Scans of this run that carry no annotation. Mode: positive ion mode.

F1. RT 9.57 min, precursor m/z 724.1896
**> 70 %** 117.092,496.334,505.336,621.428
**30–70 %** 175.134,380.255,389.258,409.272,438.295,467.309,525.358,563.387,679.480,680.470

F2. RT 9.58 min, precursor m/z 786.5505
**> 70 %** 786.551
**30–70 %** 184.075
**≤ 10 %** 117.091,157.105,175.135,186.125,233.177,331.214,389.252,447.295,505.342,563.382,621.418,679.466

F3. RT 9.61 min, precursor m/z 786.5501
**> 70 %** 786.550
**10–30 %** 184.076
**≤ 10 %** 117.092,157.103,175.134,186.125,233.177,389.254,447.296,505.338,563.385,621.427,679.470,737.508

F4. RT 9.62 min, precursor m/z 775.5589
**> 70 %** 117.092,175.134,389.254,447.296,505.340,563.382,679.467
**30–70 %** 157.105,157.124,184.074,186.127,233.177,621.425,737.510

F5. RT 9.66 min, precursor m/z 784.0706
**> 70 %** 184.075
**10–30 %** 117.092,157.107,175.133,186.126,389.256,447.298,505.341,563.384,621.428,679.465
**≤ 10 %** 157.124,564.384,737.511

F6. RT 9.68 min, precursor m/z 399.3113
**> 70 %** 399.313
**10–30 %** 396.459
**≤ 10 %** 117.963,184.075,397.294

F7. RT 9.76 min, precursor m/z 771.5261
**> 70 %** 771.525
**≤ 10 %** 87.045,115.076,117.092,175.134,184.073,233.173,447.306,475.297,505.340,563.379,619.415,621.424,749.023

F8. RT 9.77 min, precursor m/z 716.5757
**> 70 %** 264.271
**10–30 %** 252.272,265.273,282.282,518.498,536.510
**≤ 10 %** 253.274,272.261,506.498,519.503,520.513,537.513,698.564,699.570

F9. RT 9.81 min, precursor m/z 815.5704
**> 70 %** 815.571
**≤ 10 %** 117.092,157.105,157.121,175.134,186.125,233.175,389.254,447.296,505.340,563.382,621.424,679.471,737.513

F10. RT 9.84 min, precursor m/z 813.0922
**> 70 %** 117.092,175.133,447.295,505.340,563.381,621.425,679.469
**30–70 %** 157.104,184.074,186.126,233.177,389.257,737.510,795.553

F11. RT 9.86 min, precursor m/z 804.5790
**> 70 %** 117.092,175.134,389.254,447.297,505.337,563.381
**30–70 %** 99.081,115.077,157.124,186.126,233.176,621.423,679.467,737.510

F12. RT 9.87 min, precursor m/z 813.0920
**> 70 %** 117.092,175.134,447.296,505.338,563.380,621.423
**30–70 %** 157.105,186.126,233.176,389.254,564.386,679.466,737.509,795.547

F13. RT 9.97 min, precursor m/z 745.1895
**> 70 %** 745.187
**10–30 %** 117.093,262.255,467.314,496.334,737.504
**≤ 10 %** 99.081,380.247,409.273,438.291,438.796,447.294,505.341,679.462

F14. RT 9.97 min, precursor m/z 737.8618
**> 70 %** 184.075
**30–70 %** 117.092,175.135,186.126,389.255,409.268,438.295,447.296,467.315,496.333,505.339,525.354,563.380
**10–30 %** 467.816

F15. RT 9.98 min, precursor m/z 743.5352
**> 70 %** 262.256
**30–70 %** 117.092,175.133,389.251,409.270,438.291,447.295,467.314,496.331,505.338,563.382,679.469,737.506,740.569

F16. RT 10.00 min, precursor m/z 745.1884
**> 70 %** 745.188
**≤ 10 %** 99.081,117.092,175.135,262.254,409.268,438.289,447.294,467.315,496.336,496.834,505.340,525.356,737.507

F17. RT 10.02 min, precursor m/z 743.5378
**> 70 %** 262.254
**30–70 %** 117.091,157.123,263.258,389.252,409.272,438.292,447.295,467.311,496.330,505.336,621.418,679.467,737.508

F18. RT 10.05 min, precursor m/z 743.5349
**> 70 %** 262.255,467.314
**30–70 %** 117.090,175.136,389.254,409.270,438.291,447.301,496.335,505.340,554.384,563.383,679.469,737.509

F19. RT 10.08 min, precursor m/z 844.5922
**> 70 %** 844.590
**≤ 10 %** 117.091,157.105,175.134,186.127,233.177,389.254,447.298,505.340,563.381,621.422,679.467,737.508,795.550

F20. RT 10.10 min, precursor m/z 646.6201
**> 70 %** 262.254,264.270
**30–70 %** 337.108
**10–30 %** 250.254,252.270,263.259,265.274,280.264,282.280,628.609
**≤ 10 %** 283.283,598.597,610.594,629.608

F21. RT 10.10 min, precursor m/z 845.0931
**> 70 %** 845.093
**≤ 10 %** 117.091,157.104,175.134,389.256,447.295,448.303,505.341,563.380,564.384,621.421,679.461,737.506,843.577

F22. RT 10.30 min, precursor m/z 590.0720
**> 70 %** 590.072
**10–30 %** 174.073,203.093,249.066
**≤ 10 %** 155.074,175.071,175.133,209.033,232.117,247.047,447.295,481.237,505.335,563.378

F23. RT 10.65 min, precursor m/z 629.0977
**> 70 %** 629.099
**10–30 %** 389.251,447.297,505.334
**≤ 10 %** 115.075,117.091,155.079,174.073,232.115,249.063,262.137,423.189,563.379,621.421

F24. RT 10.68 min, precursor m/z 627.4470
**> 70 %** 624.036
**30–70 %** 203.094,232.115,447.297,505.338,621.420
**10–30 %** 174.073,249.062,261.135,380.249,389.255,409.270,467.313,563.386

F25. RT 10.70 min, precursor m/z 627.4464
**> 70 %** 624.037
**30–70 %** 117.092,174.073,232.115,447.295,505.338,563.382
**10–30 %** 155.080,175.134,203.093,389.253,467.313,496.336,621.421

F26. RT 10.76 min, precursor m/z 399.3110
**> 70 %** 399.310
**10–30 %** 396.420
**≤ 10 %** 115.965,397.293,397.428

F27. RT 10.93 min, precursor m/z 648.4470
**> 70 %** 648.448
**10–30 %** 117.091,337.107,447.295,505.339
**≤ 10 %** 174.074,232.114,249.065,389.253,409.270,438.291,467.314,563.386,621.424

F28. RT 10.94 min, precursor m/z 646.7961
**> 70 %** 117.092,337.106,447.297,505.340
**30–70 %** 155.079,174.073,175.133,232.115,261.138,389.255,409.272,467.316,563.379,621.421

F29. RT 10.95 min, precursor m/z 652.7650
**> 70 %** 337.106
**30–70 %** 203.093,649.112
**10–30 %** 174.071,209.030,232.114,249.066,261.132,307.106,481.230,505.338,539.277,563.381,621.419

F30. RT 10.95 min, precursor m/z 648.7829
**> 70 %** 648.783
**30–70 %** 337.107
**10–30 %** 117.092,174.072,203.093,389.254,447.298,505.337,563.381,621.425
**≤ 10 %** 232.116,409.272,438.292,496.330

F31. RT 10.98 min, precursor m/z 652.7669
**> 70 %** 337.105
**30–70 %** 174.072,649.115
**10–30 %** 203.095,232.114,247.047,249.064,307.104,338.109,365.150,423.196,563.377,621.425,649.456

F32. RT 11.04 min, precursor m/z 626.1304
**> 70 %** 623.034
**10–30 %** 541.007,624.037
**≤ 10 %** 117.090,478.994,559.021,622.031

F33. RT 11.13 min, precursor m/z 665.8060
**> 70 %** 117.093,174.073,447.294,505.336
**30–70 %** 115.076,203.094,262.134,389.251,409.271,438.292,467.312,467.814,525.359,663.471

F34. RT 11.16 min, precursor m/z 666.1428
**> 70 %** 117.092,175.133,232.115,389.253,409.268,447.287,505.336,563.380,621.422
**30–70 %** 261.134,290.158,438.288,467.810,496.335

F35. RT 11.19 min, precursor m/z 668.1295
**> 70 %** 668.130
**10–30 %** 232.116,389.251,409.270,438.294,447.292,467.314,496.336,505.338,525.352,563.384
**≤ 10 %** 155.080,313.202,621.414

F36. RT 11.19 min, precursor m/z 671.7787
**> 70 %** 668.126
**30–70 %** 174.073,668.461,668.796
**10–30 %** 203.094,204.092,209.033,232.115,249.061,261.137,423.194,505.332,563.380,621.423

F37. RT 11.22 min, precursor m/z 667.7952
**> 70 %** 667.794
**10–30 %** 447.295,563.379
**≤ 10 %** 117.091,174.073,175.133,203.093,232.112,389.250,409.270,438.293,467.311,505.337,621.417

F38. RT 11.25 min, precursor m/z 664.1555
**> 70 %** 117.091,389.253,409.269,447.295,467.312,496.331,505.337,563.378,621.421
**30–70 %** 186.125,380.250,380.750,409.772,438.288

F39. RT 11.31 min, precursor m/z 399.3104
**> 70 %** 399.311
**10–30 %** 352.682
**≤ 10 %** 115.965,248.073,264.104,397.295

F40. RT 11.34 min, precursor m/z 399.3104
**> 70 %** 399.310
**10–30 %** 352.683
**≤ 10 %** 116.974,117.962,147.119

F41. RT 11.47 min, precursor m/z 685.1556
**> 70 %** 447.295
**30–70 %** 117.092,380.244,389.255,409.268,438.292,505.338,563.383,679.460,680.470
**10–30 %** 233.176,409.771,438.794,467.307

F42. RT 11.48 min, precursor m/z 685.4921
**> 70 %** 438.291,447.293,467.311
**30–70 %** 117.091,175.134,331.210,389.252,409.273,467.812,496.337,525.356,563.384,621.422,679.463

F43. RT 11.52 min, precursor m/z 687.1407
**> 70 %** 687.142
**10–30 %** 117.092,438.291
**≤ 10 %** 380.248,389.253,409.270,447.292,467.312,496.331,505.335,525.352,563.378,621.420,679.464

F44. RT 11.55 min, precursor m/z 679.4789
**> 70 %** 365.137
**30–70 %** 337.108,447.296
**10–30 %** 117.091,175.134,366.140,380.247,389.255,409.269,438.291,467.310,505.335,563.380,621.421

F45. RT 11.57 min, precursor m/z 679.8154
**> 70 %** 365.138
**30–70 %** 337.106,438.290,447.295
**10–30 %** 117.091,313.203,366.142,380.248,389.252,409.272,467.312,505.339,563.382,621.420

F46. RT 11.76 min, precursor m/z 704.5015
**> 70 %** 365.139
**30–70 %** 389.252,438.293
**10–30 %** 99.082,117.089,175.136,186.126,233.177,366.145,409.763,447.296,505.338,563.370,679.465

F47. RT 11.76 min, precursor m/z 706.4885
**> 70 %** 706.487
**10–30 %** 365.138
**≤ 10 %** 342.221,366.142,371.243,409.268,438.294,447.298,467.310,505.336,525.358,563.373,621.426,679.463

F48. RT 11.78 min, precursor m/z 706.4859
**> 70 %** 706.490
**10–30 %** 365.137
**≤ 10 %** 117.089,366.142,438.289,447.298,467.315,496.331,505.339,525.351,525.851,563.381,621.420,679.463

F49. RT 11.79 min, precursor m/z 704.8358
**> 70 %** 365.138
**30–70 %** 175.132,409.266,438.287,447.295,496.335,505.333,563.378,679.462
**10–30 %** 117.091,366.143,380.245,467.313,467.817

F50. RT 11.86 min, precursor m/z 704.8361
**> 70 %** 365.135,447.292
**30–70 %** 99.081,117.091,380.245,389.252,409.265,438.289,467.311,496.325,505.337,563.377,621.416,679.461

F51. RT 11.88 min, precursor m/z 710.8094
**> 70 %** 707.156
**30–70 %** 365.140,707.490
**10–30 %** 366.142,621.414,706.815,707.822
**≤ 10 %** 174.072,251.060,307.107,423.186,539.281,679.462,707.425

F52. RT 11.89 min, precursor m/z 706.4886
**> 70 %** 706.487
**10–30 %** 365.138
**≤ 10 %** 117.091,380.246,389.249,409.266,438.290,447.296,467.314,496.330,505.338,525.349,563.379,679.461

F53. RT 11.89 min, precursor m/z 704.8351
**> 70 %** 365.137
**30–70 %** 117.089,175.134,389.254,409.270,438.286,447.292,467.315,496.331,505.337,525.354,563.374,621.422,679.468

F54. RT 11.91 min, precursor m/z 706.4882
**> 70 %** 706.487
**10–30 %** 365.136
**≤ 10 %** 389.251,409.270,438.292,438.789,447.292,467.312,496.329,505.336,525.354,563.382,621.420,679.461

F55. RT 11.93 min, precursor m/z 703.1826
**> 70 %** 389.254,409.267,447.295,467.311,505.335,679.464
**30–70 %** 117.092,175.133,186.124,365.138,380.246,438.290,467.812,621.419

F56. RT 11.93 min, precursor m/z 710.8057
**> 70 %** 707.155,707.494
**30–70 %** 365.136,707.825
**10–30 %** 174.075,203.093,366.142,563.378,679.471,706.503,706.819
**≤ 10 %** 117.092,249.068,423.195

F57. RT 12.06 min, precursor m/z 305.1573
**> 70 %** 305.157
**10–30 %** 252.905
**≤ 10 %** 191.897,251.910

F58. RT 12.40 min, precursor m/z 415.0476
**> 70 %** 149.060
**30–70 %** 105.034
**10–30 %** 195.011,212.985,239.000,283.025
**≤ 10 %** 150.064,150.984,168.995,220.987,230.998,257.009,265.017,371.041

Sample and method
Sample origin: Homo sapiens
Mass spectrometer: maXis
Preparation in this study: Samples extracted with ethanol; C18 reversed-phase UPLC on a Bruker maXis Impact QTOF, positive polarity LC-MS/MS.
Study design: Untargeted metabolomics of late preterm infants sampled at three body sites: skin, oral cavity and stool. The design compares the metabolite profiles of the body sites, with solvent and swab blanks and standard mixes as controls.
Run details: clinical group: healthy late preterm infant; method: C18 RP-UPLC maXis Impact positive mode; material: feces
